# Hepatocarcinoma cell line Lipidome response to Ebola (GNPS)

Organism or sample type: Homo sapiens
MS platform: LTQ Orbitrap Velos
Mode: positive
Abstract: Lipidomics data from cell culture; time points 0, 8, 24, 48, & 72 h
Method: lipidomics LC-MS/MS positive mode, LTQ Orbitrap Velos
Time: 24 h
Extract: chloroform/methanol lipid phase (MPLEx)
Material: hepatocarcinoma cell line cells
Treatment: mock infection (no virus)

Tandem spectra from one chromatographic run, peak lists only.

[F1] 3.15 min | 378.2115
85.113=21, 95.059=26, 97.115=66, 99.049=100, 109.140=18, 111.112=18, 113.135=53, 123.122=33, 125.166=12, 127.143=12, 129.065=17, 141.145=38, 157.177=47, 248.163=58, 290.242=25, 318.310=12, 327.390=13, 342.339=31, 343.166=26, 359.736=38, 360.393=55, 361.301=63

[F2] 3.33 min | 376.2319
97.117=13, 99.051=39, 101.114=6, 111.108=9, 115.064=8, 123.045=12, 125.095=6, 139.127=5, 141.073=8, 146.156=7, 157.057=53, 169.041=9, 183.145=5, 215.190=5, 241.120=5, 299.061=9, 301.190=7, 340.303=8, 341.222=48, 357.304=11, 358.331=25, 359.203=100

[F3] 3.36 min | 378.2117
85.067=18, 93.059=13, 95.110=15, 97.064=58, 99.045=71, 101.101=38, 111.108=25, 112.999=41, 123.073=41, 125.076=13, 137.148=26, 141.042=44, 153.166=17, 157.164=48, 179.162=19, 203.247=13, 248.240=71, 289.345=30, 292.021=22, 320.266=29, 360.285=72, 361.298=100

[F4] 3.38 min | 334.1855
97.114=27, 99.134=11, 101.121=23, 109.080=14, 113.085=24, 115.085=27, 123.043=15, 139.041=9, 149.125=15, 157.037=18, 167.147=16, 169.100=20, 171.140=23, 229.054=7, 257.107=13, 274.197=9, 288.195=13, 290.256=7, 299.135=8, 306.179=10, 316.330=61, 317.255=100

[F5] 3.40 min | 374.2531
113.060=40, 146.118=88, 374.254=100

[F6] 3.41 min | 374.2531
86.119=44, 113.050=23, 146.132=100, 297.195=9, 339.223=16, 356.342=6, 357.309=32

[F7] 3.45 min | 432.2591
113.047=6, 123.109=6, 227.120=8, 279.111=7, 303.208=7, 313.174=6, 318.946=8, 321.129=7, 335.208=16, 345.062=10, 373.231=21, 375.297=10, 377.179=18, 387.351=9, 389.251=6, 391.366=7, 397.398=20, 398.282=18, 405.325=7, 414.461=14, 415.307=100, 416.313=82

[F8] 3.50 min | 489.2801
123.123=8, 241.290=8, 299.187=6, 331.248=7, 357.266=6, 359.304=15, 385.211=7, 401.347=19, 412.429=6, 415.373=10, 425.209=7, 427.366=10, 429.347=18, 431.374=10, 443.482=15, 445.235=10, 453.460=22, 454.312=14, 470.195=11, 471.350=100, 472.331=54, 480.889=35

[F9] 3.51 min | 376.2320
97.077=22, 99.059=45, 109.148=6, 111.061=12, 113.078=17, 115.157=9, 123.085=13, 125.141=5, 141.090=6, 153.156=6, 157.098=65, 169.155=10, 171.222=5, 299.252=9, 301.203=6, 313.337=6, 316.286=6, 325.301=8, 341.144=53, 357.247=12, 358.298=26, 359.243=100

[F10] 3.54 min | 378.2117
97.067=60, 99.070=100, 101.106=41, 109.118=19, 111.113=52, 113.125=54, 115.104=70, 123.126=67, 137.121=24, 138.054=15, 141.188=49, 142.139=29, 155.130=19, 159.209=17, 248.286=81, 290.212=15, 320.215=17, 322.067=15, 332.367=15, 343.196=21, 359.678=39, 361.337=88

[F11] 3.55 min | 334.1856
97.129=29, 101.058=20, 109.138=16, 113.110=22, 115.057=24, 121.152=10, 133.108=6, 139.088=8, 141.129=6, 145.110=7, 149.154=33, 157.128=18, 167.151=12, 169.149=12, 171.131=39, 204.252=9, 243.217=7, 274.212=17, 276.194=8, 299.165=27, 316.274=59, 317.270=100

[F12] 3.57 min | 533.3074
179.087=9, 181.192=10, 255.193=9, 289.220=9, 329.271=9, 343.342=13, 403.317=42, 405.275=14, 417.225=11, 445.197=20, 457.273=16, 459.280=13, 471.333=10, 473.315=33, 475.410=22, 489.385=14, 497.475=14, 498.425=31, 514.422=25, 515.393=100, 516.391=54, 524.902=46

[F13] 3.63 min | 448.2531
97.129=16, 99.065=17, 101.106=8, 109.036=16, 113.039=16, 115.008=20, 123.095=21, 125.050=9, 141.088=21, 157.126=15, 169.042=41, 187.083=8, 204.221=10, 318.219=61, 371.276=18, 381.290=14, 385.321=10, 397.302=8, 413.280=39, 429.413=23, 430.396=47, 431.305=100

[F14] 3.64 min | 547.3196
269.193=11, 311.332=12, 313.160=12, 357.329=13, 361.269=12, 417.304=62, 427.293=18, 433.220=15, 447.246=10, 449.104=18, 459.381=12, 487.220=29, 489.247=16, 496.409=10, 501.528=17, 503.299=14, 511.465=25, 512.437=28, 528.721=27, 529.377=100, 530.440=67, 538.067=14

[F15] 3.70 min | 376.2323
97.099=14, 99.058=36, 109.091=5, 111.109=9, 113.041=11, 115.138=5, 123.156=7, 125.007=5, 127.130=4, 137.142=4, 141.184=5, 157.153=48, 165.203=4, 169.110=9, 183.166=4, 299.244=6, 313.190=4, 341.174=38, 357.393=10, 358.352=22, 359.219=100

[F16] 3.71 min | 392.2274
97.109=18, 99.037=36, 101.063=14, 109.074=11, 113.094=32, 115.142=15, 123.119=8, 125.099=12, 131.120=12, 149.058=14, 157.010=21, 164.004=11, 171.143=11, 262.197=14, 325.171=8, 330.367=8, 332.188=18, 341.225=12, 357.307=36, 373.258=29, 374.252=100, 375.193=100

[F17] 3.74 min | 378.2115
85.104=14, 95.132=10, 99.070=35, 109.089=11, 111.119=25, 113.090=46, 115.106=55, 123.147=48, 137.094=17, 141.126=31, 142.106=15, 155.094=22, 157.079=45, 231.149=18, 248.113=32, 289.322=16, 290.193=11, 318.258=28, 331.229=13, 343.095=37, 360.340=100, 361.233=75

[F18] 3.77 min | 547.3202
123.162=11, 269.238=8, 303.316=9, 345.274=8, 359.356=10, 399.216=8, 417.352=46, 435.391=10, 447.370=10, 449.184=13, 459.303=11, 471.408=10, 473.398=11, 487.406=24, 489.265=33, 501.459=13, 503.364=15, 511.507=22, 512.439=19, 515.271=17, 529.358=100, 530.366=51

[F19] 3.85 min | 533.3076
255.153=8, 329.227=12, 343.295=8, 345.257=9, 403.270=31, 419.301=8, 429.279=9, 433.241=8, 435.283=7, 445.286=8, 457.407=9, 459.289=12, 471.529=10, 473.385=16, 475.209=19, 487.394=11, 489.484=9, 497.420=8, 498.416=16, 515.353=100, 516.359=26, 524.966=26

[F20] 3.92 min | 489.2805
123.149=7, 171.110=6, 269.175=6, 299.144=7, 357.170=7, 359.287=14, 369.197=7, 373.373=6, 375.165=12, 389.299=7, 391.005=11, 400.658=9, 401.280=8, 412.211=7, 429.250=20, 431.279=19, 453.352=7, 454.295=25, 471.227=100, 472.324=54, 478.151=9, 480.990=39

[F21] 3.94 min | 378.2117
95.076=35, 97.131=61, 99.037=89, 109.122=29, 111.127=42, 113.057=44, 115.098=72, 131.040=22, 141.150=64, 155.112=17, 156.997=56, 159.178=13, 227.118=15, 248.249=44, 290.199=19, 301.220=16, 303.212=13, 318.202=14, 343.289=27, 359.348=50, 360.236=100, 361.246=100

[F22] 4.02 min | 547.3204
269.115=8, 303.200=9, 311.165=8, 341.339=9, 347.273=11, 371.267=10, 415.319=9, 417.203=32, 427.311=9, 449.186=8, 459.334=17, 471.355=9, 473.257=13, 487.266=20, 489.414=18, 501.414=8, 512.267=21, 515.360=13, 528.376=18, 529.417=100, 530.360=48, 538.233=8

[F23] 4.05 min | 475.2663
99.074=5, 109.138=5, 111.127=5, 113.073=7, 123.068=15, 153.105=4, 157.033=10, 169.207=6, 215.160=5, 329.301=5, 345.277=5, 346.266=15, 399.341=8, 401.285=7, 415.236=5, 416.392=6, 425.224=7, 440.400=4, 441.271=17, 457.350=14, 458.323=24, 459.301=100

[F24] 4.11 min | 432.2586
99.060=9, 111.004=7, 113.074=11, 123.070=6, 127.073=5, 153.122=4, 157.041=5, 169.021=4, 171.089=6, 285.218=4, 302.250=8, 355.247=5, 397.217=17, 413.368=4, 415.256=100

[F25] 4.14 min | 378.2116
97.045=26, 99.122=40, 101.112=21, 113.112=28, 115.108=35, 121.133=11, 125.105=11, 142.165=10, 157.070=36, 171.223=13, 179.161=7, 248.297=25, 290.305=8, 318.319=11, 320.259=11, 335.976=10, 342.110=8, 343.233=25, 350.197=8, 359.368=14, 360.312=100, 361.285=50

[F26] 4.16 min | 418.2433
93.927=42, 97.064=82, 99.043=51, 109.100=49, 119.085=55, 123.042=78, 123.081=100, 123.934=41, 135.117=45, 137.097=57, 193.994=39, 198.201=47

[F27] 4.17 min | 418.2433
123.033=9, 179.190=9, 195.234=6, 249.139=6, 263.251=7, 291.297=6, 305.311=6, 313.046=6, 319.309=7, 321.305=7, 331.249=6, 357.395=6, 359.201=15, 361.260=15, 363.276=15, 373.255=16, 377.355=6, 383.320=20, 384.348=14, 400.288=8, 401.360=100, 402.315=39

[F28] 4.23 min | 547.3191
165.082=9, 273.212=7, 287.267=8, 303.376=7, 311.249=14, 417.328=41, 427.192=8, 433.385=9, 459.412=10, 470.050=9, 473.379=8, 487.275=19, 489.380=11, 501.521=10, 502.917=8, 511.549=9, 512.487=15, 515.433=17, 528.484=20, 529.393=100, 530.397=48, 538.262=8

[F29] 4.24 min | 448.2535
97.056=21, 99.108=29, 101.030=11, 111.098=9, 113.082=24, 115.043=23, 123.123=25, 127.117=11, 137.131=15, 141.027=17, 157.120=20, 169.127=39, 171.155=10, 187.128=17, 318.233=56, 371.280=13, 381.392=11, 391.366=9, 392.230=23, 397.253=9, 413.178=49, 431.271=100

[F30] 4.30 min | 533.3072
123.090=14, 255.102=10, 329.225=9, 343.221=13, 345.216=10, 403.298=42, 411.294=9, 419.237=10, 429.001=9, 445.342=20, 457.286=12, 459.267=13, 473.461=47, 475.273=13, 487.544=9, 489.471=11, 497.268=10, 498.371=18, 514.446=13, 515.380=100, 516.414=54, 524.879=42

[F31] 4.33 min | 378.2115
97.055=74, 99.094=100, 101.085=32, 109.107=22, 111.051=38, 112.996=55, 115.103=75, 123.067=45, 125.101=14, 141.145=53, 157.144=49, 159.194=15, 231.269=14, 248.217=48, 280.141=13, 311.241=13, 315.300=18, 318.232=14, 319.333=13, 343.199=13, 360.364=70, 361.281=71

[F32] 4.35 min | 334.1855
97.117=37, 99.135=22, 111.104=27, 113.135=46, 115.095=36, 125.087=15, 149.041=17, 157.141=25, 169.181=31, 171.165=28, 183.206=10, 193.233=9, 204.169=12, 205.233=8, 245.164=9, 274.244=27, 276.172=10, 288.316=24, 298.331=22, 299.269=10, 316.218=87, 317.203=100

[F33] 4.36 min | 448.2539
99.076=14, 109.070=13, 111.093=6, 113.109=12, 115.123=15, 123.096=14, 125.104=6, 141.099=6, 155.174=6, 157.116=10, 169.091=23, 204.172=9, 301.200=7, 318.211=25, 371.257=7, 381.303=9, 391.164=50, 392.126=100, 413.305=21, 429.458=15, 430.349=29, 431.273=68

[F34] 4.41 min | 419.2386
94.891=42, 97.065=57, 99.044=47, 109.100=60, 111.079=61, 111.938=36, 113.060=60, 123.081=100, 123.117=54, 134.033=44, 177.129=35, 198.035=36, 239.078=38, 292.091=39, 352.956=40, 362.853=42, 363.136=46, 401.309=70, 403.674=39

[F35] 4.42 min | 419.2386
97.063=4, 123.160=10, 249.204=5, 263.178=5, 275.274=7, 301.192=5, 319.228=6, 331.305=11, 342.384=5, 345.175=4, 355.347=6, 357.365=5, 359.190=15, 361.163=13, 363.309=9, 373.390=8, 375.300=6, 377.299=7, 383.405=11, 384.373=7, 401.338=100, 402.286=30

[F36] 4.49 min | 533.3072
123.066=11, 255.170=11, 329.188=7, 341.167=8, 343.205=21, 344.942=7, 403.218=41, 433.320=8, 445.433=17, 456.256=7, 457.294=7, 459.257=10, 471.420=10, 473.229=30, 475.369=19, 477.227=17, 497.122=13, 498.271=23, 514.459=15, 515.432=100, 516.330=53, 524.815=48

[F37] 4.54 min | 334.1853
85.060=12, 99.051=18, 101.137=17, 109.150=13, 113.121=24, 115.153=23, 141.117=11, 149.143=23, 155.060=9, 157.077=29, 167.215=13, 169.107=37, 171.162=31, 187.193=11, 203.059=11, 257.187=7, 274.224=16, 276.183=12, 292.224=9, 299.225=15, 316.195=60, 317.157=100

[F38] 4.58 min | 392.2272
97.048=16, 99.077=31, 101.116=13, 111.035=12, 113.151=22, 115.143=9, 123.146=11, 125.146=8, 127.169=9, 141.181=12, 157.130=15, 167.180=9, 169.138=10, 262.259=9, 280.240=8, 329.371=10, 333.325=8, 345.318=9, 357.251=33, 373.401=31, 374.323=100, 375.275=79

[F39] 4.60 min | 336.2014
99.136=8, 101.130=8, 113.072=10, 115.139=5, 137.135=5, 141.072=6, 164.152=10, 178.195=10, 189.181=5, 204.250=7, 222.179=18, 248.259=5, 258.178=5, 276.211=10, 278.267=13, 290.118=10, 292.169=5, 294.237=9, 300.375=9, 301.237=13, 318.233=100, 319.270=28

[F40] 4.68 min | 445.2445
225.247=8, 255.108=15, 301.219=7, 313.228=9, 315.215=8, 325.325=7, 333.224=8, 345.157=8, 347.275=8, 357.384=10, 385.347=17, 387.293=14, 389.270=11, 399.448=11, 401.288=8, 409.268=16, 410.300=18, 426.496=11, 427.400=100, 428.311=48, 429.217=37, 436.866=16

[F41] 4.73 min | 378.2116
95.131=20, 97.086=55, 99.130=76, 111.124=34, 113.103=48, 115.113=38, 121.156=13, 123.166=37, 139.167=15, 141.148=50, 142.164=25, 157.154=29, 159.119=14, 169.118=11, 248.226=25, 287.112=11, 301.336=11, 318.234=13, 342.217=18, 359.432=33, 360.332=100, 361.314=95

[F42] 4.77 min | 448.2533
97.072=14, 99.042=23, 101.135=10, 109.142=15, 111.069=10, 113.080=13, 115.091=20, 123.091=19, 141.159=16, 157.184=18, 169.079=40, 187.134=11, 204.141=16, 318.231=54, 353.206=13, 381.370=15, 391.207=13, 397.369=10, 413.220=29, 429.487=26, 430.372=42, 431.257=100

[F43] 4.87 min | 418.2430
95.085=36, 97.064=64, 99.044=61, 100.047=32, 103.899=35, 121.101=60, 123.080=100, 123.117=47, 137.097=40, 163.986=30, 170.017=38, 173.102=33, 182.834=44, 245.012=35, 265.213=37, 267.921=34, 284.251=31, 324.286=35, 395.279=32, 401.184=55, 401.305=73

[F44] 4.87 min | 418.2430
123.120=8, 151.183=4, 158.178=5, 193.153=4, 235.191=5, 265.207=5, 275.189=5, 305.264=6, 319.260=5, 331.273=8, 342.225=5, 345.218=7, 359.291=21, 361.258=10, 363.252=5, 373.319=13, 375.296=4, 377.344=6, 383.393=23, 384.327=11, 401.363=100, 402.312=33

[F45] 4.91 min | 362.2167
97.126=15, 99.106=17, 101.038=11, 107.038=4, 111.069=15, 113.067=15, 123.133=13, 127.070=4, 131.134=5, 141.104=8, 157.137=24, 181.186=6, 215.094=8, 232.212=5, 302.245=5, 327.315=8, 344.393=29, 345.231=100

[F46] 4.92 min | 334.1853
97.132=24, 99.116=24, 101.138=16, 113.095=20, 115.081=15, 131.124=6, 149.130=8, 153.124=5, 157.169=12, 167.204=17, 169.127=27, 171.199=17, 204.193=8, 215.123=6, 234.266=4, 260.225=7, 271.232=8, 274.231=9, 290.233=6, 299.297=8, 316.183=52, 317.292=100

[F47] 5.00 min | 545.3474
257.117=9, 271.170=8, 293.352=9, 355.307=13, 359.326=8, 399.221=8, 413.505=12, 415.238=18, 447.402=9, 457.261=17, 468.569=9, 469.484=10, 471.279=9, 485.478=21, 487.384=21, 499.438=9, 501.383=8, 509.459=19, 510.441=26, 526.803=14, 527.443=100, 528.431=55

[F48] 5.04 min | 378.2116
99.073=83, 111.102=57, 113.048=70, 121.149=12, 123.140=49, 139.156=21, 141.134=26, 157.112=41, 191.149=18, 231.259=25, 248.225=56, 289.352=21, 313.339=12, 318.158=16, 320.298=15, 327.294=11, 332.348=17, 343.351=25, 359.396=34, 360.380=83, 361.334=100, 363.254=17

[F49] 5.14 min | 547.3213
311.197=6, 329.237=6, 345.170=6, 357.209=7, 371.218=6, 405.299=6, 417.267=21, 449.212=7, 459.377=10, 471.261=9, 473.213=6, 485.288=15, 487.417=18, 489.410=11, 503.425=6, 510.728=5, 511.409=9, 512.270=15, 515.324=6, 528.535=13, 529.380=100, 530.425=42

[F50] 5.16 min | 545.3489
223.109=8, 253.188=8, 255.235=9, 269.209=15, 339.198=9, 343.295=10, 385.314=8, 399.364=8, 415.258=14, 424.782=8, 447.076=10, 469.334=11, 485.263=14, 486.429=12, 487.362=18, 499.345=11, 509.425=14, 510.420=15, 517.510=9, 526.550=20, 527.385=100, 528.360=51

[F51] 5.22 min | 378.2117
97.122=45, 101.053=25, 113.070=43, 115.014=48, 123.104=48, 141.126=44, 153.918=10, 155.176=16, 157.065=39, 230.955=22, 248.071=45, 271.313=9, 275.000=14, 302.250=10, 311.244=12, 318.232=21, 332.238=24, 334.187=10, 342.239=13, 343.296=12, 360.340=100, 361.180=99

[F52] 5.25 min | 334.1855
95.125=12, 97.100=25, 99.120=15, 111.112=24, 113.021=37, 115.101=29, 131.127=12, 143.101=8, 149.063=23, 155.145=13, 157.132=27, 161.126=11, 167.162=22, 169.083=27, 171.217=20, 187.069=9, 235.855=11, 274.308=12, 299.311=18, 315.388=13, 316.306=75, 317.262=100

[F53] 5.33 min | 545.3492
255.218=14, 257.908=7, 283.082=13, 311.297=8, 325.151=11, 355.306=10, 373.342=12, 383.303=7, 399.292=7, 413.330=11, 415.267=15, 444.248=8, 457.388=22, 468.363=14, 485.429=7, 487.315=14, 492.352=17, 499.562=11, 509.197=23, 510.540=16, 527.144=100, 528.359=65

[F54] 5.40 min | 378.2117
85.099=18, 97.120=60, 99.138=91, 111.140=54, 113.068=39, 115.136=72, 123.123=39, 139.054=24, 157.139=27, 179.168=10, 213.198=10, 229.213=13, 231.148=14, 248.264=40, 289.358=14, 318.241=11, 320.192=10, 342.397=10, 343.291=21, 359.414=45, 360.326=100, 361.224=67

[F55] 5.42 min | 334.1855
99.096=15, 101.105=30, 109.009=10, 113.057=25, 123.144=16, 127.074=14, 141.151=15, 149.094=24, 157.074=15, 165.132=14, 167.110=7, 168.987=25, 171.177=31, 227.165=7, 257.240=15, 267.103=8, 271.206=9, 274.344=15, 276.245=9, 299.204=16, 316.235=100, 317.274=81

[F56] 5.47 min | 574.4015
311.256=4, 401.343=5, 416.331=5, 444.342=4, 497.238=6, 539.394=24, 555.529=10, 556.445=100, 557.392=56

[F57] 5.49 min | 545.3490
237.172=27, 251.128=23, 258.290=19, 303.178=21, 329.253=19, 331.184=15, 363.697=13, 367.430=19, 393.182=21, 413.425=27, 457.488=18, 458.395=16, 471.268=15, 473.572=18, 483.505=21, 487.298=72, 491.854=13, 501.524=17, 510.426=33, 515.336=33, 527.406=100, 528.427=76

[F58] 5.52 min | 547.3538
97.853=13, 121.103=16, 173.134=15, 192.073=16, 255.119=20, 375.153=17, 375.383=15, 407.662=17, 547.354=100

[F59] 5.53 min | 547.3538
265.150=6, 311.327=7, 357.248=7, 362.326=9, 389.396=6, 403.241=7, 417.281=21, 433.308=13, 449.225=5, 459.228=18, 473.302=6, 485.486=10, 487.292=21, 489.268=9, 501.460=9, 503.416=12, 511.366=11, 512.329=5, 515.262=9, 528.342=19, 529.376=100, 530.376=47

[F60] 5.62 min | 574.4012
137.109=10, 149.076=9, 221.192=7, 229.199=9, 241.160=10, 271.037=10, 327.083=11, 351.288=14, 371.171=8, 401.301=12, 444.366=9, 465.363=8, 479.282=10, 485.316=9, 487.450=22, 497.434=19, 513.571=7, 516.379=9, 539.280=64, 555.493=23, 556.460=78, 557.429=100

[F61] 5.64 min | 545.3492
236.979=39, 251.264=18, 264.937=22, 269.126=23, 278.102=13, 285.138=14, 339.404=17, 357.126=21, 385.034=21, 413.454=15, 415.451=18, 417.250=17, 433.326=16, 457.422=19, 487.328=28, 489.277=15, 501.509=27, 503.171=14, 510.514=42, 511.571=20, 527.576=100, 528.321=44

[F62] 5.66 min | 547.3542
195.145=6, 253.101=5, 255.193=7, 303.212=5, 311.322=6, 329.368=8, 333.298=7, 373.444=5, 403.315=6, 417.378=23, 447.316=6, 459.410=12, 473.398=9, 485.474=13, 487.400=24, 488.363=13, 489.450=10, 503.431=9, 512.386=7, 528.513=13, 529.364=100, 530.401=58

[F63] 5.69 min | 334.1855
99.007=28, 111.136=18, 113.042=30, 123.138=21, 131.084=14, 143.170=11, 155.196=17, 157.114=35, 164.214=12, 167.173=19, 169.113=36, 171.146=33, 173.156=14, 214.041=13, 215.236=10, 243.123=13, 257.177=17, 292.193=12, 298.345=11, 299.233=23, 316.287=100, 317.261=85
